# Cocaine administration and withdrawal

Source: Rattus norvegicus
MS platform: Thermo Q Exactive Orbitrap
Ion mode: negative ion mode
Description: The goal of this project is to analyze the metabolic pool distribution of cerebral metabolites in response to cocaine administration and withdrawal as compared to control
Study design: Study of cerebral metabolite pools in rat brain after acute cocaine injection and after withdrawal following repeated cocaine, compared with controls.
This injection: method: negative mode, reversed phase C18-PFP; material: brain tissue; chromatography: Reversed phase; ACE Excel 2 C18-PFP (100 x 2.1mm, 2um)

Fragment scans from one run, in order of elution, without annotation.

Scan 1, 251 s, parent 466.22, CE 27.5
m/z (Th), I(rel)
167.98, 100
168.95, 7
299.19, 83
300.28, 14
378.11, 5
379.20, 17
404.11, 13
421.51, 8
422.28, 42
423.29, 10
430.20, 5
447.64, 12
448.27, 96
449.32, 30

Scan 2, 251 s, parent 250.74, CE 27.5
m/z (Th), I(rel)
78.88, 14
96.93, 100
179.17, 14
188.85, 7
205.17, 10
206.31, 12
207.05, 21
208.14, 14
220.02, 6
233.11, 12

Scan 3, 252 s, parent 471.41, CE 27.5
m/z (Th), I(rel)
339.33, 8
352.32, 48
353.34, 10
356.33, 26
357.27, 13
396.25, 100
397.31, 23
409.30, 46
410.43, 11
414.37, 7
427.31, 61
428.46, 11
453.29, 44
454.43, 13

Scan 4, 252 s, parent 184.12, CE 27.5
m/z (Th), I(rel)
68.95, 20
88.93, 48
100.96, 14
108.96, 15
122.98, 9
138.98, 100
140.10, 27
140.98, 19
152.02, 10
154.90, 16
164.01, 9
165.02, 75
166.03, 22
184.42, 10

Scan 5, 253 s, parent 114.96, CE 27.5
m/z (Th), I(rel)
58.99, 1
70.93, 8
114.98, 100

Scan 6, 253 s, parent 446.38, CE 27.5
m/z (Th), I(rel)
128.04, 26
146.05, 12
255.25, 5
273.24, 24
274.27, 5
317.19, 12
384.17, 6
402.20, 56
403.25, 15
427.19, 5
428.25, 100
429.30, 28

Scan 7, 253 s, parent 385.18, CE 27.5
m/z (Th), I(rel)
305.13, 100
306.12, 16

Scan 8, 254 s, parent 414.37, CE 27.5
m/z (Th), I(rel)
277.30, 8
321.29, 14
334.39, 5
339.27, 85
340.28, 14
352.38, 52
353.36, 13
357.30, 9
370.35, 39
371.38, 10
396.29, 100
397.37, 28

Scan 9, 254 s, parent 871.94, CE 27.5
m/z (Th), I(rel)
733.86, 19
771.85, 16
772.52, 21
781.93, 38
782.78, 17
787.93, 37
817.76, 22
845.79, 53
850.27, 36
851.68, 100
852.39, 42
855.77, 97
861.35, 53
862.05, 69

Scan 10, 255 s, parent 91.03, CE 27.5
m/z (Th), I(rel)
59.02, 5
70.96, 6
88.90, 2
90.87, 100

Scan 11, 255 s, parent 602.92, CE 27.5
m/z (Th), I(rel)
591.86, 100

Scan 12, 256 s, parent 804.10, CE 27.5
m/z (Th), I(rel)
735.11, 22
763.23, 44
763.86, 47
767.53, 19
773.26, 51
773.87, 35
779.23, 78
780.05, 49
783.36, 40
784.07, 45
788.11, 42
789.07, 60
789.74, 100
794.06, 59

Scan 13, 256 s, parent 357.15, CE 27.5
m/z (Th), I(rel)
277.28, 10
321.29, 23
322.29, 5
339.29, 100
340.32, 20

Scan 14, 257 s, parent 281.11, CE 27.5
m/z (Th), I(rel)
263.03, 100

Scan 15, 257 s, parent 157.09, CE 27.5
m/z (Th), I(rel)
73.07, 1
95.01, 1
97.04, 1
112.96, 4
126.93, 1
138.04, 1
139.14, 4
157.04, 100

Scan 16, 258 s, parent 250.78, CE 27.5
m/z (Th), I(rel)
96.90, 6
148.96, 5
179.10, 16
188.86, 14
205.02, 8
206.63, 100
207.30, 6
208.29, 6
214.15, 4
220.25, 7
232.98, 27
234.31, 5
235.18, 21
248.04, 6

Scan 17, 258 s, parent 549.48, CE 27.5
m/z (Th), I(rel)
463.39, 100
464.35, 20
487.45, 57
488.48, 15
531.40, 43
532.45, 13

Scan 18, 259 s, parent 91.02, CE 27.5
m/z (Th), I(rel)
59.03, 4
70.90, 7
88.89, 4
90.97, 100

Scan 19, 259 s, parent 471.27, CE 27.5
m/z (Th), I(rel)
334.36, 9
339.28, 7
352.24, 24
356.33, 18
357.33, 6
396.44, 100
397.48, 24
409.33, 44
410.45, 6
414.47, 9
427.37, 47
428.47, 12
453.31, 51
454.22, 17

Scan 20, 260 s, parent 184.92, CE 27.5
m/z (Th), I(rel)
72.87, 5
88.94, 16
92.16, 7
96.87, 17
103.05, 6
111.13, 6
114.91, 12
140.06, 13
141.01, 54
142.13, 6
157.12, 7
165.91, 9
167.10, 100
185.12, 57

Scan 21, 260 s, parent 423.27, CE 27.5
m/z (Th), I(rel)
153.95, 53
333.99, 7
337.29, 7
365.20, 20
378.13, 64
379.09, 18
380.16, 23
390.03, 18
404.30, 35
405.13, 100
406.18, 12
407.18, 9
407.85, 9
409.11, 10

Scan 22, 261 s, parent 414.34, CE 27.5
m/z (Th), I(rel)
277.23, 6
321.31, 24
339.29, 52
340.38, 16
352.29, 52
353.29, 17
357.42, 12
358.40, 4
370.33, 43
371.34, 10
378.32, 6
395.08, 7
396.34, 100
397.35, 27

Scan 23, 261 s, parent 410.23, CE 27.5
m/z (Th), I(rel)
127.89, 42
154.08, 4
252.01, 8
281.17, 100
282.30, 12
323.11, 6
365.04, 11
366.18, 21
390.98, 6
392.28, 11

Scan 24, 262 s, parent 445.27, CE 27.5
m/z (Th), I(rel)
154.12, 14
225.02, 14
315.22, 39
325.32, 37
326.39, 23
361.37, 16
363.39, 62
382.11, 30
400.38, 65
401.28, 18
402.16, 23
426.09, 66
427.21, 100
428.06, 33

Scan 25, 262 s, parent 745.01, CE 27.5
m/z (Th), I(rel)
699.93, 8
703.36, 7
704.09, 10
709.51, 4
728.81, 9
732.94, 6
734.97, 100
735.78, 46

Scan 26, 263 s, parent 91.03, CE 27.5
m/z (Th), I(rel)
58.96, 6
70.90, 8
88.97, 3
90.97, 100

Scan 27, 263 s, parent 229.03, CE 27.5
m/z (Th), I(rel)
111.06, 100
155.15, 7
184.79, 21
188.88, 20

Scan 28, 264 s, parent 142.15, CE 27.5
m/z (Th), I(rel)
70.92, 1
75.05, 1
86.11, 1
96.99, 3
101.04, 4
102.99, 1
113.20, 1
122.80, 2
127.23, 2
127.98, 1
133.13, 2
142.12, 100

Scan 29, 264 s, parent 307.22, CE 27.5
m/z (Th), I(rel)
233.22, 4
259.17, 100
260.22, 24
261.14, 92
262.17, 18
262.92, 12
279.03, 8
289.20, 6

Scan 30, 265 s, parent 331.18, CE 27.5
m/z (Th), I(rel)
161.89, 66
163.02, 6
189.17, 9
243.13, 24
253.11, 6
269.18, 55
270.27, 13
287.17, 100
288.23, 16
312.06, 4
313.22, 37
314.29, 10

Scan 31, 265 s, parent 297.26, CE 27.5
m/z (Th), I(rel)
235.20, 100
236.14, 21
278.27, 6
279.19, 56
280.17, 12

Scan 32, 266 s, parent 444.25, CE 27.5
m/z (Th), I(rel)
127.93, 56
145.97, 71
253.13, 8
271.13, 28
314.19, 10
315.19, 64
316.10, 14
356.30, 5
382.29, 6
400.29, 43
401.15, 10
425.58, 8
426.24, 100
427.18, 37

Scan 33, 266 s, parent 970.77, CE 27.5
m/z (Th), I(rel)
933.55, 6
948.76, 23
949.78, 10
953.16, 100
958.60, 4

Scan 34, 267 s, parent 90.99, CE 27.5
m/z (Th), I(rel)
58.98, 6
71.03, 7
88.97, 4
90.96, 100

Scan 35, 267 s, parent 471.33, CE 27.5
m/z (Th), I(rel)
154.00, 36
155.01, 15
333.22, 32
341.23, 17
342.00, 21
391.30, 17
395.27, 16
402.13, 12
426.43, 48
427.40, 32
443.20, 15
452.24, 92
453.31, 100
454.24, 68

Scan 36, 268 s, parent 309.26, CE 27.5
m/z (Th), I(rel)
247.16, 100
248.23, 18
265.15, 5
291.22, 61
292.28, 9

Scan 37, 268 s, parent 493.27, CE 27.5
m/z (Th), I(rel)
363.26, 9
373.20, 11
431.11, 5
448.35, 9
449.42, 5
475.11, 100
476.14, 27

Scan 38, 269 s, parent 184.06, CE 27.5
m/z (Th), I(rel)
68.97, 10
89.02, 58
93.10, 11
101.15, 10
108.96, 25
121.12, 8
139.00, 100
140.09, 13
141.01, 14
155.04, 20
165.01, 53
166.08, 18
166.97, 8
184.19, 11

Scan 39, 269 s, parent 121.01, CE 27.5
m/z (Th), I(rel)
76.89, 3
120.95, 100

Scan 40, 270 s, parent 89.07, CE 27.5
m/z (Th), I(rel)
71.00, 1
88.87, 100

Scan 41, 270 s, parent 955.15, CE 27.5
m/z (Th), I(rel)
924.43, 5
928.35, 25
929.24, 4
931.25, 12
933.79, 11
934.53, 7
937.41, 100
938.35, 29
939.84, 5

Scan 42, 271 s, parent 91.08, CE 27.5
m/z (Th), I(rel)
59.03, 5
71.02, 8
89.08, 4
90.94, 100

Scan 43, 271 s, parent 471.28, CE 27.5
m/z (Th), I(rel)
195.03, 8
343.53, 6
426.24, 4
427.11, 8
452.29, 6
453.38, 100
454.38, 9

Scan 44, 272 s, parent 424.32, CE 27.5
m/z (Th), I(rel)
127.98, 25
295.20, 83
296.31, 16
355.28, 8
379.30, 4
380.21, 24
381.19, 7
406.25, 100
407.28, 31

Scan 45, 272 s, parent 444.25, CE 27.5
m/z (Th), I(rel)
128.04, 26
145.94, 52
181.11, 7
225.02, 11
271.20, 21
314.25, 38
315.19, 29
316.18, 5
382.30, 14
399.27, 7
400.29, 85
401.34, 17
426.26, 100
427.26, 25

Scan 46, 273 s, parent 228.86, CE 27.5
m/z (Th), I(rel)
137.92, 6
167.03, 4
183.22, 9
184.42, 29
185.08, 35
188.81, 100
209.86, 6
211.08, 30

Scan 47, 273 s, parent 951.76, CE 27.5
m/z (Th), I(rel)
929.44, 19
930.06, 100

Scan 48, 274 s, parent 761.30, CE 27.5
m/z (Th), I(rel)
743.80, 100

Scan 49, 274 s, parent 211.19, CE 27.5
m/z (Th), I(rel)
154.06, 100
167.03, 52

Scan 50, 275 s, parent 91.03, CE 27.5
m/z (Th), I(rel)
58.84, 5
71.04, 8
88.99, 3
90.90, 100

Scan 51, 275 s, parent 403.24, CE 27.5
m/z (Th), I(rel)
130.86, 9
142.99, 14
179.02, 17
179.91, 7
223.17, 100
224.17, 12
323.09, 7
334.59, 8
358.11, 8
359.11, 19
384.27, 7
385.24, 13
386.21, 9
402.99, 6

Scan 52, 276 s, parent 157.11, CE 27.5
m/z (Th), I(rel)
113.08, 1
139.08, 1
157.03, 100

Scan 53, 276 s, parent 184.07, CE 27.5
m/z (Th), I(rel)
68.97, 6
89.09, 44
99.02, 5
101.06, 13
109.07, 12
125.07, 14
135.19, 6
139.08, 100
140.15, 10
150.87, 6
153.13, 11
155.07, 13
165.04, 60
166.92, 5

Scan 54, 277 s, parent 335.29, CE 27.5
m/z (Th), I(rel)
101.00, 6
187.08, 14
257.17, 15
273.23, 15
275.11, 36
290.51, 8
291.33, 8
294.96, 100
299.30, 4
316.13, 9
317.23, 29

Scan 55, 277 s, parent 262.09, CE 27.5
m/z (Th), I(rel)
79.98, 18
180.98, 100
182.12, 5
205.05, 7

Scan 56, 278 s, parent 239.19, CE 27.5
m/z (Th), I(rel)
128.96, 76
195.10, 11
221.11, 100
222.16, 8
223.05, 5

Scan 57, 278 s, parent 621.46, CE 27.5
m/z (Th), I(rel)
535.43, 100
536.53, 33
559.43, 70
560.54, 23
603.49, 52
604.48, 18

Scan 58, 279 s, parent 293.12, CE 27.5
m/z (Th), I(rel)
221.16, 24
236.22, 100

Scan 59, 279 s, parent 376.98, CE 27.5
m/z (Th), I(rel)
293.14, 5
314.98, 100
358.80, 10

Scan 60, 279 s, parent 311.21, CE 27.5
m/z (Th), I(rel)
249.19, 100
250.25, 14
293.21, 43
294.18, 7
